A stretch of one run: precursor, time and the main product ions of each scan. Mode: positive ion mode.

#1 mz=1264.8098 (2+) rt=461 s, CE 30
175.8865 <6>
184.0736 <14>
309.9648 <6>
353.5105 <7>
481.7363 <8>
613.6180 <7>
667.4692 <100>
668.4723 <45>
669.4663 <8>
791.4644 <34>
792.4691 <17>
850.5302 <51>
851.5444 <19>

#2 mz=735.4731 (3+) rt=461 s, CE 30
166.1597 <22>
184.0735 <28>
184.1714 <22>
369.3781 <25>
383.1389 <21>
722.8129 <49>
723.1463 <96>
723.4797 <100>
782.7892 <21>
850.5489 <21>
1001.6587 <26>

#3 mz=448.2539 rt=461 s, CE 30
62.9112 <60>
88.1122 <100>
142.0786 <70>
388.7700 <65>
425.4001 <68>

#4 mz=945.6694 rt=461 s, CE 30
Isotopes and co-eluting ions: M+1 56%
184.0730 <100>
185.0770 <15>
302.0101 <17>
524.3107 <8>
590.9955 <6>
599.6246 <7>

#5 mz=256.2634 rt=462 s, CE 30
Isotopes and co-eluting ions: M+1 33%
96.7240 <16>
141.0591 <14>
205.6207 <17>
256.2627 <100>

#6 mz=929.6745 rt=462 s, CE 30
165.6788 <32>
184.0741 <100>
189.7827 <35>
306.5442 <35>
548.4646 <30>

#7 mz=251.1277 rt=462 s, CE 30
50.2098 <97>
80.2383 <93>
82.4414 <100>
128.3064 <99>
167.1075 <91>

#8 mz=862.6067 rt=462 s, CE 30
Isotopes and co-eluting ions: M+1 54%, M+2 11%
184.0731 <100>
804.5601 <6>

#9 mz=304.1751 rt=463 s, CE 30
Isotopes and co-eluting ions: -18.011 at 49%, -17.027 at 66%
74.6770 <96>
82.3744 <100>
104.6229 <94>
108.9100 <96>
144.8585 <87>
150.6349 <92>

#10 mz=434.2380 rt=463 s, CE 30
85.0289 <75>
88.1115 <100>
90.1216 <65>
262.8562 <67>
341.1814 <91>
343.1959 <81>

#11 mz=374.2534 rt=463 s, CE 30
77.9335 <63>
88.1117 <100>
120.1193 <59>
135.8421 <58>

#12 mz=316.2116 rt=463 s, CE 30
72.1422 <70>
73.7730 <65>
111.0439 <86>
142.4649 <68>
150.0553 <69>
206.6186 <71>
316.2148 <100>

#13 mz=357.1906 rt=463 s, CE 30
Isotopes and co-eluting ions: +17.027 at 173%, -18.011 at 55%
51.0665 <92>
69.0469 <75>
71.0625 <79>
76.0049 <74>
90.9577 <80>
95.9630 <95>
128.0112 <76>
141.8968 <83>
160.9808 <83>
171.1057 <77>
182.8072 <83>
183.9075 <87>
209.1266 <82>
226.9780 <100>
245.1637 <78>
251.3024 <84>
255.0797 <81>
292.2428 <79>

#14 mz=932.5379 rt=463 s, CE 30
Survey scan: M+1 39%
146.9821 <43>
226.1336 <14>
488.9793 <15>
667.4705 <100>
791.4603 <36>
850.5280 <19>

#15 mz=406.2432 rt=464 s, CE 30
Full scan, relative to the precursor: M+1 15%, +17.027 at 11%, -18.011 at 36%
99.0436 <95>
101.0312 <99>
129.0168 <94>
147.8516 <100>

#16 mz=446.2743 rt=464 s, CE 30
78.8796 <45>
88.1121 <100>
279.2608 <48>
298.7680 <51>

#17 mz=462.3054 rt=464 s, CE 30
59.0604 <71>
65.8093 <75>
67.9520 <73>
69.6624 <76>
101.4663 <66>
102.1271 <100>

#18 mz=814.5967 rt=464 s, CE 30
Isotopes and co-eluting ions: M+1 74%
86.0965 <6>
184.0732 <100>
814.5927 <5>

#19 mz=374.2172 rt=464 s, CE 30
73.1252 <55>
74.0963 <65>
84.7008 <49>
88.1121 <100>
203.4237 <60>
306.1680 <48>

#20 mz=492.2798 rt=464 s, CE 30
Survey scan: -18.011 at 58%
66.9347 <100>
88.1121 <91>
143.0138 <87>
165.8225 <94>
193.0825 <95>
448.8052 <93>

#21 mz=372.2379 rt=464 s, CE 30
58.3663 <31>
66.5863 <32>
83.0855 <32>
88.1118 <100>
93.3293 <33>
128.5198 <31>
137.6141 <34>
274.4475 <38>
288.7097 <38>

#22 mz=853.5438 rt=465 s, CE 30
146.9821 <7>
184.0731 <100>
669.4774 <7>
670.4863 <7>

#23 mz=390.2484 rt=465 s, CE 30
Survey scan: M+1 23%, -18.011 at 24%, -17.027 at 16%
61.5478 <9>
69.2016 <9>
88.8011 <9>
98.0434 <9>
103.5358 <11>
149.0231 <100>
172.2462 <10>

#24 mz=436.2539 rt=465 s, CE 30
97.0652 <19>
113.0594 <27>
149.0236 <100>

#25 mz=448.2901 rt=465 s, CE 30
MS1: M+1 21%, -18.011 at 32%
77.0237 <29>
88.1121 <100>
200.0969 <27>
313.2125 <27>

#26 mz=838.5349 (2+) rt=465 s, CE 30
184.0733 <100>
187.2013 <4>
282.9695 <5>
302.5391 <5>
347.1281 <4>
352.1506 <4>
643.4741 <4>
655.4674 <28>
667.4712 <8>
779.4675 <10>
1569.2075 <5>

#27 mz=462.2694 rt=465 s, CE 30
82.2191 <70>
88.1122 <100>
90.2665 <84>
115.0832 <81>
129.4432 <69>
314.5290 <82>
364.0603 <76>

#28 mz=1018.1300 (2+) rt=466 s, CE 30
166.1590 <32>
202.1079 <9>
216.1237 <19>
285.1829 <8>
298.2018 <9>
367.2622 <10>
499.3000 <8>
567.3640 <6>
581.3828 <7>
650.4442 <9>
999.1414 <20>
999.6442 <100>
1000.1431 <63>
1000.6535 <20>
1018.1344 <8>
1833.1187 <19>
1834.1223 <11>
1937.0162 <6>

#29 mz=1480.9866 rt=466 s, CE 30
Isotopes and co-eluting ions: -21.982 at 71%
184.0729 <100>
206.9368 <11>
312.7530 <14>
435.0648 <10>
667.1125 <9>
1055.9062 <12>
1445.7654 <11>

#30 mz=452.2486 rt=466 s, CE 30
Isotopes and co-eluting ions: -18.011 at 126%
55.0474 <55>
89.0597 <100>
239.1476 <72>
276.1141 <57>
276.1536 <52>
340.9382 <66>

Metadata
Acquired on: Thermo Orbitrap ID-X Tribrid
Run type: pooled QC
Method: positive mode lipidomics, C18
Sample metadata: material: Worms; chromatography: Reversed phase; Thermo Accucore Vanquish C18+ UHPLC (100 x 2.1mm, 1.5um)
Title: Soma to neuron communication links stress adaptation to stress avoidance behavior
